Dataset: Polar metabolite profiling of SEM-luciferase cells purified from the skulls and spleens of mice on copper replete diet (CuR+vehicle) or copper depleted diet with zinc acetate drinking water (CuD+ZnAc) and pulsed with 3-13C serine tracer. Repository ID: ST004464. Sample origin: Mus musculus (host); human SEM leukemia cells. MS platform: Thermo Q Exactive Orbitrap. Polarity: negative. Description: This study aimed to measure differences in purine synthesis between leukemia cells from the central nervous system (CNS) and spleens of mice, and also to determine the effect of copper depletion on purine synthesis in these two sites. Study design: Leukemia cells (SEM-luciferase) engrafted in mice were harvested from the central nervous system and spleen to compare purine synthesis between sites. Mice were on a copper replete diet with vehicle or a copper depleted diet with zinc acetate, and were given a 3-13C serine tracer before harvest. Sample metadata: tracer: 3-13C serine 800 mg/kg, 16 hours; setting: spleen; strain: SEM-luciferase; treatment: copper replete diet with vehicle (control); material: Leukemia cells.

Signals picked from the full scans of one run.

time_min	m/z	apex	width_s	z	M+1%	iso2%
7.94	294.993	4.3e5	9	-	-	-
7.94	243.975	4.1e5	10	-	-	-
7.94	439.092	4.1e5	7	-	-	-
7.94	277.975	3.7e5	5	-	-	-
7.94	363.057	3.6e5	9	-	-	-
7.94	136.004	3.4e5	9	-	-	-
7.94	213.999	3.0e5	7	-	-	-
7.96	339.059	4.0e6	21	1	12	-
7.96	256.096	3.6e6	14	-	-	-
7.96	249.026	3.5e6	23	1	14	-
7.96	165.002	1.0e6	13	-	-	-
7.96	379.070	9.6e5	22	-	-	-
7.96	100.004	8.0e5	10	-	-	-
7.96	85.005	7.0e5	24	-	-	-
7.96	139.023	5.5e5	11	-	-	-
7.96	406.012	5.5e5	9	-	-	-
7.96	151.004	4.0e5	10	-	-	-
7.96	369.029	3.5e5	6	-	-	-
7.96	245.959	3.2e5	10	-	-	-
7.96	183.013	2.9e5	6	-	-	-
7.98	311.170	4.0e6	26	1	17	-
7.98	197.022	2.9e6	11	-	-	-
7.98	603.161	2.5e6	11	1	22	-
7.98	663.154	1.5e6	14	1	38	-
7.98	383.987	1.4e6	11	1	27	-
7.98	218.031	9.4e5	15	-	-	-
7.98	116.036	7.5e5	14	-	-	-
7.98	512.105	5.7e5	10	-	-	-
7.98	302.102	5.0e5	14	-	-	-
7.98	83.025	4.0e5	11	-	-	-
7.98	198.986	3.3e5	9	-	-	-
7.98	223.046	3.0e5	6	-	-	-
8.00	435.080	3.1e6	16	1	18	-
8.00	538.084	2.0e6	10	1	20	-
8.00	273.093	1.8e6	27	-	-	-
8.00	331.052	1.3e6	26	-	-	-
8.00	121.012	1.2e6	13	-	-	-
8.00	404.016	1.2e6	9	-	-	-
8.00	114.056	9.5e5	14	-	-	-
8.00	122.991	8.2e5	15	-	-	-
8.00	229.959	6.7e5	8	-	-	-
8.00	433.029	6.7e5	13	-	-	-
8.00	287.042	5.8e5	13	-	-	-
8.00	419.066	5.2e5	10	-	-	-
8.00	143.047	5.0e5	9	-	-	-
8.00	779.196	4.8e5	9	-	-	-
8.00	556.096	4.8e5	6	-	-	-
8.00	386.124	4.6e5	10	-	-	-
8.00	297.884	4.0e5	11	-	-	-
8.00	130.088	4.0e5	11	-	-	-
8.00	430.113	3.7e5	9	-	-	-
8.00	603.057	3.7e5	6	-	-	-
8.02	678.140	4.5e6	9	1	28	15
8.02	101.025	4.2e6	22	-	-	-
8.02	693.124	2.3e6	8	1	45	-
8.02	135.946	1.0e6	19	-	-	-
8.02	461.076	8.0e5	9	-	-	-
8.02	299.103	7.3e5	10	-	-	-
8.02	116.072	5.6e5	7	-	-	-
8.02	492.079	5.1e5	7	-	-	-
8.02	172.010	4.6e5	11	-	-	-
8.02	295.886	4.3e5	13	-	-	-
8.02	212.076	4.0e5	8	-	-	-
8.02	221.082	3.8e5	8	-	-	-
8.02	374.115	3.5e5	9	-	-	-
8.02	229.084	3.2e5	11	-	-	-
8.02	265.149	3.2e5	5	-	-	-
8.02	441.090	3.1e5	6	-	-	-
8.02	330.053	3.0e5	9	-	-	-
8.03	339.201	2.8e6	188	1	24	-
8.03	333.078	2.3e6	30	-	-	-
8.03	383.048	1.6e6	24	-	-	-
8.03	166.055	1.3e6	14	-	-	-
8.03	335.063	1.2e6	13	-	-	-
8.03	326.189	1.2e6	24	-	-	-
8.03	245.039	1.1e6	27	-	-	-
8.03	121.030	8.2e5	16	-	-	-
8.03	368.039	5.0e5	7	-	-	-
8.03	109.041	3.7e5	6	-	-	-
8.03	95.980	3.3e5	9	-	-	-
8.03	168.985	2.7e5	9	-	-	-
8.05	576.032	1.2e6	8	-	-	-
8.05	283.265	1.1e6	17	-	-	-
8.05	165.020	1.0e6	16	-	-	-
8.05	303.466	9.9e5	10	-	-	-
8.05	350.976	9.8e5	14	-	-	-
8.05	544.071	9.2e5	8	-	-	-
8.05	506.098	7.3e5	16	-	-	-
8.05	363.039	7.3e5	14	-	-	-
8.05	578.030	5.0e5	5	-	-	-
8.05	199.991	4.8e5	14	-	-	-
8.05	100.041	4.4e5	13	-	-	-
8.07	698.083	2.8e6	9	1	35	-
8.07	255.234	1.9e6	16	-	-	-
8.07	203.020	1.9e6	8	-	-	-
8.07	503.057	1.7e6	14	-	-	-
8.07	134.048	1.4e6	15	-	-	-
8.07	433.133	1.0e6	17	-	-	-
8.07	478.070	9.5e5	7	-	-	-
8.07	493.054	8.6e5	6	-	-	-
8.07	408.061	8.3e5	9	-	-	-
8.07	529.087	7.7e5	10	-	-	-
8.07	713.193	6.9e5	7	-	-	-
8.07	449.076	6.8e5	14	-	-	-
8.07	132.031	6.6e5	10	-	-	-
8.07	181.967	5.8e5	9	-	-	-
8.07	251.078	5.0e5	8	-	-	-
8.07	76.970	4.9e5	10	-	-	-
8.09	138.986	1.9e6	13	-	-	-
8.09	365.038	1.5e6	14	-	-	-
8.09	193.024	8.7e5	7	-	-	-
8.09	429.050	8.6e5	6	-	-	-
8.09	409.044	7.1e5	7	-	-	-
8.09	137.941	3.9e5	16	-	-	-
8.11	374.041	2.3e6	13	-	-	-
8.11	421.064	1.3e6	11	-	-	-
8.11	121.041	9.0e5	3	-	-	-
8.11	610.207	6.5e5	8	-	-	-
8.13	557.145	3.0e6	21	-	-	-
8.13	127.052	2.9e6	10	-	-	-
8.13	963.154	2.6e6	9	-	-	-
8.13	316.035	1.6e6	8	-	-	-
8.15	192.024	3.3e6	22	-	-	-
8.15	79.957	2.6e6	8	-	-	-
8.17	458.083	2.6e6	17	-	-	-
8.17	831.134	2.2e6	9	-	-	-
8.17	350.050	1.6e6	7	-	-	-
8.19	425.055	3.5e6	13	-	-	-
8.19	874.100	2.5e6	6	-	-	-
8.19	675.087	2.2e6	6	-	-	-
8.19	912.135	2.1e6	8	-	-	-
8.19	521.034	1.7e6	7	-	-	-
8.19	626.066	1.7e6	8	-	-	-
8.19	581.102	1.5e6	7	-	-	-
8.21	125.007	4.2e6	17	-	-	-
8.21	550.069	3.1e6	9	-	-	-
8.23	749.086	4.4e6	8	-	-	-
8.23	602.152	2.1e6	9	-	-	-
8.23	501.217	1.2e6	10	-	-	-
8.24	125.005	2.3e6	16	-	-	-
8.24	353.994	1.7e6	10	-	-	-
8.24	140.983	1.4e6	7	-	-	-
8.26	302.045	4.2e6	13	-	-	-
8.26	352.123	2.9e6	19	-	-	-
8.26	351.081	2.2e6	10	-	-	-
8.32	73.030	1.7e6	29	-	-	-
8.38	174.999	4.4e6	18	-	-	-
8.38	117.008	2.9e6	29	-	-	-
8.42	195.052	2.4e6	18	-	-	-
8.42	608.162	2.2e6	30	-	-	-
8.42	72.993	2.0e6	25	-	-	-
8.43	86.001	4.4e6	24	-	-	-
8.43	123.999	4.1e6	17	-	-	-
8.43	131.035	3.2e6	14	-	-	-
8.43	91.717	2.4e6	33	-	-	-
8.45	161.046	3.0e6	16	-	-	-
8.45	98.967	1.9e6	46	-	-	-
8.47	333.078	1.3e6	34	-	-	-
8.49	501.218	1.8e6	15	-	-	-
8.51	174.990	2.9e6	7	-	-	-
8.53	174.983	4.0e6	19	-	-	-
8.53	360.047	3.9e6	47	-	-	-
8.53	83.014	3.6e6	18	-	-	-
8.53	254.992	3.1e6	10	-	-	-
8.53	140.983	1.5e6	10	-	-	-
8.55	253.003	1.9e6	13	-	-	-
8.55	337.079	1.3e6	9	-	-	-
8.57	131.047	3.6e6	15	-	-	-
8.57	389.014	2.3e6	19	-	-	-
8.59	661.113	2.9e6	3	-	-	-
8.59	454.047	2.8e6	6	-	-	-
8.59	247.047	2.1e6	16	-	-	-
8.59	630.080	2.0e6	10	-	-	-
8.61	175.003	3.4e6	7	-	-	-
8.61	323.063	2.8e6	31	-	-	-
8.61	665.120	2.7e6	10	-	-	-
8.61	292.088	1.9e6	11	-	-	-
8.61	369.058	1.3e6	32	-	-	-
8.63	166.008	2.5e6	5	-	-	-
8.63	278.061	1.4e6	16	-	-	-
8.63	333.024	1.1e6	7	-	-	-
8.64	573.033	2.4e6	9	1	50	-
8.64	864.166	2.0e6	8	-	-	-
8.64	461.076	1.7e6	8	-	-	-
8.64	136.995	1.2e6	7	-	-	-
8.66	483.107	4.5e6	14	-	-	-
8.66	309.020	3.5e6	13	-	-	-
8.66	893.225	2.6e6	5	-	-	-
8.66	322.079	2.5e6	11	-	-	-
8.66	258.986	1.4e6	10	-	-	-
8.66	91.717	1.3e6	19	-	-	-
8.66	320.064	1.1e6	8	-	-	-
8.68	848.189	2.1e6	9	-	-	-
8.68	643.093	1.4e6	7	-	-	-
8.70	147.044	4.3e6	11	-	-	-
8.70	397.000	3.9e6	15	-	-	-
8.70	672.155	3.7e6	10	-	-	-
8.70	460.108	3.4e6	11	1	35	-
8.70	152.060	2.9e6	10	-	-	-
8.70	185.987	2.2e6	14	-	-	-
8.70	110.986	1.8e6	14	-	-	-
8.70	704.146	1.1e6	10	-	-	-
8.70	392.087	1.0e6	15	-	-	-
8.70	338.074	8.7e5	6	-	-	-
8.72	146.095	2.5e6	10	-	-	-
8.72	168.029	2.5e6	14	-	-	-
8.72	717.194	2.3e6	10	-	-	-
8.72	283.265	2.1e6	7	-	-	-
8.72	544.087	1.3e6	11	-	-	-
8.72	550.119	1.3e6	15	-	-	-
8.72	659.152	1.2e6	6	-	-	-
8.72	316.055	9.6e5	9	-	-	-
8.74	315.082	3.0e6	8	-	-	-
8.74	218.036	2.7e6	14	-	-	-
8.74	185.970	2.6e6	18	-	-	-
8.74	321.048	2.5e6	23	-	-	-
8.74	528.110	2.3e6	9	-	-	-
8.74	334.077	1.9e6	18	-	-	-
8.74	307.075	1.8e6	14	-	-	-
8.74	546.129	1.7e6	11	-	-	-
8.74	146.056	1.6e6	8	-	-	-
8.74	279.000	1.1e6	18	-	-	-
8.74	835.186	1.1e6	5	-	-	-
8.74	643.176	9.6e5	6	-	-	-
8.76	305.053	3.0e6	16	-	-	-
8.76	690.175	2.9e6	15	1	26	-
8.76	78.959	2.7e6	13	-	-	-
8.76	496.121	2.7e6	9	1	39	-
8.76	535.028	2.7e6	26	-	-	-
8.76	385.127	2.1e6	9	-	-	-
8.76	688.215	1.9e6	6	-	-	-
8.76	749.185	1.7e6	11	-	-	-
8.76	409.100	1.7e6	22	-	-	-
8.76	122.986	1.4e6	13	-	-	-
8.76	259.985	1.4e6	50	-	-	-
8.76	257.092	1.4e6	10	-	-	-
8.76	512.098	1.3e6	11	-	-	-
8.76	349.043	1.1e6	33	-	-	-
8.76	345.065	9.9e5	8	-	-	-
8.76	729.198	9.3e5	8	-	-	-
8.76	383.085	6.4e5	5	-	-	-
8.78	397.116	4.3e6	9	-	-	-
8.78	229.959	1.8e6	15	-	-	-
8.78	429.106	1.8e6	9	-	-	-
8.78	412.065	1.7e6	15	-	-	-
8.78	220.033	1.2e6	9	-	-	-
8.78	426.940	1.1e6	10	-	-	-
8.78	242.080	1.0e6	17	-	-	-
8.78	392.053	9.6e5	26	-	-	-
8.78	402.021	6.1e5	7	-	-	-
8.80	157.025	1.6e6	13	-	-	-
8.80	114.056	1.3e6	49	-	-	-
8.80	226.019	1.3e6	9	-	-	-
8.80	225.065	1.3e6	18	-	-	-
8.80	350.977	1.1e6	50	-	-	-
8.80	932.251	1.0e6	6	-	-	-
8.80	125.007	8.5e5	19	-	-	-
8.80	295.886	7.3e5	11	-	-	-
8.80	253.003	7.1e5	9	-	-	-
8.80	137.941	5.8e5	56	-	-	-
8.82	159.030	2.3e6	47	-	-	-
8.82	273.093	1.8e6	17	-	-	-
8.82	154.063	8.3e5	18	-	-	-
8.82	297.884	7.5e5	9	-	-	-
8.82	427.960	6.4e5	19	-	-	-
8.84	396.962	3.0e6	126	-	-	-
8.84	401.018	2.8e6	13	-	-	-
8.84	267.073	1.9e6	10	-	-	-
8.84	130.051	1.7e6	11	-	-	-
8.84	116.072	8.8e5	9	-	-	-
8.84	331.052	8.7e5	10	-	-	-
8.84	340.205	8.3e5	27	-	-	-
8.84	140.036	7.8e5	5	-	-	-
8.84	111.020	7.2e5	10	-	-	-
8.84	674.200	6.4e5	6	-	-	-
8.84	337.043	5.9e5	8	-	-	-
8.85	80.965	3.1e6	34	-	-	-
8.85	114.020	2.8e6	13	-	-	-
8.85	571.000	1.9e6	31	-	-	-
8.85	343.093	1.6e6	14	-	-	-
8.85	227.962	1.6e6	26	-	-	-
8.85	306.050	1.6e6	18	-	-	-
8.85	88.004	1.5e6	95	-	-	-
8.85	307.990	9.9e5	8	-	-	-
8.85	272.055	9.5e5	11	-	-	-
8.85	353.055	7.3e5	9	-	-	-
8.87	308.063	3.9e6	9	-	-	-
8.87	137.041	3.8e6	11	-	-	-
8.87	315.098	3.4e6	8	-	-	-
8.87	718.116	3.4e6	11	1	32	-
8.87	153.990	2.1e6	11	-	-	-
8.87	154.012	1.6e6	11	-	-	-
8.87	213.018	1.4e6	17	-	-	-
8.87	320.989	1.2e6	10	-	-	-
8.87	201.022	1.2e6	19	-	-	-
8.87	152.012	1.1e6	15	-	-	-
8.87	301.067	9.9e5	13	-	-	-
8.87	350.075	9.7e5	13	-	-	-
8.87	228.065	9.5e5	16	-	-	-
8.87	462.070	9.3e5	6	-	-	-
8.87	369.070	8.8e5	8	-	-	-
8.87	175.054	8.5e5	6	-	-	-
8.87	174.999	8.2e5	6	-	-	-
8.87	156.031	7.1e5	13	-	-	-
8.87	84.009	3.9e5	8	-	-	-
8.89	330.046	2.5e6	13	-	-	-
8.89	142.051	1.8e6	30	-	-	-
8.89	287.051	1.6e6	9	-	-	-
8.89	183.971	9.6e5	24	-	-	-
8.89	901.185	8.0e5	6	-	-	-
8.89	169.015	6.7e5	27	-	-	-
8.91	862.161	2.3e6	13	1	54	-
8.91	133.028	9.3e5	9	-	-	-
8.91	121.041	8.4e5	85	-	-	-
8.91	342.001	7.6e5	14	-	-	-
8.91	157.124	7.3e5	98	-	-	-
8.91	233.031	4.7e5	24	-	-	-
8.93	628.074	3.4e6	13	1	31	-
8.93	304.080	1.9e6	8	-	-	-
8.93	160.008	1.1e6	13	-	-	-
8.93	342.558	1.1e6	15	-	-	-
8.93	153.945	8.0e5	23	-	-	-
8.93	254.079	8.0e5	19	-	-	-
8.93	175.045	7.5e5	17	-	-	-
8.93	817.121	7.1e5	10	-	-	-
8.93	338.033	6.6e5	17	-	-	-
8.93	131.990	5.7e5	9	-	-	-
8.93	142.981	5.3e5	19	-	-	-
8.93	166.015	4.4e5	8	-	-	-
8.95	687.130	3.5e6	14	-	-	-
8.95	835.139	2.1e6	10	1	53	-
8.95	214.084	1.1e6	10	-	-	-
8.95	151.994	9.0e5	38	-	-	-
8.95	144.031	6.5e5	38	-	-	-
8.95	689.128	6.1e5	11	-	-	-
8.95	86.025	5.3e5	32	-	-	-
8.97	306.986	4.4e6	117	-	-	-
8.97	197.057	3.7e6	15	1	23	-
8.97	197.980	2.3e6	18	-	-	-
8.97	197.996	1.4e6	22	-	-	-
8.97	804.117	9.4e5	16	-	-	-
8.97	197.974	9.0e5	13	-	-	-
8.97	397.966	7.0e5	33	-	-	-
8.97	606.157	6.3e5	17	-	-	-
8.97	83.025	3.8e5	34	-	-	-
8.99	226.084	3.3e6	13	1	19	-
8.99	252.022	3.1e6	13	2	29	-
8.99	348.044	2.9e6	14	-	-	-
8.99	286.051	2.6e6	13	-	-	-
8.99	197.978	2.0e6	34	-	-	-
8.99	260.072	1.6e6	16	-	-	-
8.99	508.056	1.3e6	7	-	-	-
8.99	200.986	1.1e6	19	-	-	-
8.99	203.050	1.1e6	18	-	-	-
8.99	205.529	1.1e6	11	-	-	-
8.99	459.067	1.0e6	15	-	-	-
8.99	105.997	9.5e5	16	-	-	-
8.99	125.766	7.2e5	15	-	-	-
8.99	76.017	6.9e5	15	-	-	-
9.01	503.087	3.0e6	15	-	-	-
9.01	386.065	1.4e6	18	-	-	-
9.01	179.047	1.1e6	14	-	-	-
9.01	453.090	1.1e6	25	-	-	-
9.01	154.994	1.0e6	17	-	-	-
9.01	108.004	9.9e5	21	-	-	-
9.01	205.036	8.9e5	13	-	-	-
9.01	270.074	8.9e5	16	-	-	-
9.01	226.997	6.7e5	9	-	-	-
9.01	153.947	6.4e5	22	-	-	-
9.03	154.003	2.3e6	16	-	-	-
9.03	858.142	1.5e6	11	1	36	-
9.03	530.106	1.5e6	10	-	-	-
9.03	558.067	1.1e6	10	-	-	-
9.03	154.006	9.9e5	16	-	-	-
9.03	182.094	7.1e5	11	-	-	-
9.03	98.025	6.9e5	21	-	-	-
9.03	154.008	5.4e5	9	-	-	-
9.03	115.040	5.3e5	30	-	-	-
9.03	100.004	4.4e5	21	-	-	-
9.04	304.048	3.7e6	11	-	-	-
9.04	436.083	3.1e6	11	-	-	-
9.04	354.074	2.7e6	13	-	-	-
9.04	857.067	2.4e6	9	1	36	68
9.04	118.051	1.5e6	17	-	-	-
9.04	376.043	1.3e6	32	-	-	-
9.04	861.062	1.1e6	13	1	54	-
9.04	326.189	9.5e5	96	-	-	-
9.04	396.973	8.2e5	6	-	-	-
9.04	153.067	7.9e5	17	-	-	-
9.04	289.030	7.9e5	46	-	-	-
9.04	97.041	7.6e5	9	-	-	-
9.04	197.912	4.9e5	30	-	-	-
9.04	203.020	4.3e5	7	-	-	-
9.04	170.010	3.9e5	31	-	-	-
9.06	78.959	3.4e6	10	-	-	-
9.06	336.329	8.8e5	57	-	-	-
9.06	296.022	8.1e5	10	-	-	-
9.06	526.087	7.6e5	5	-	-	-
9.06	221.082	7.2e5	16	-	-	-
9.06	318.061	5.8e5	9	-	-	-
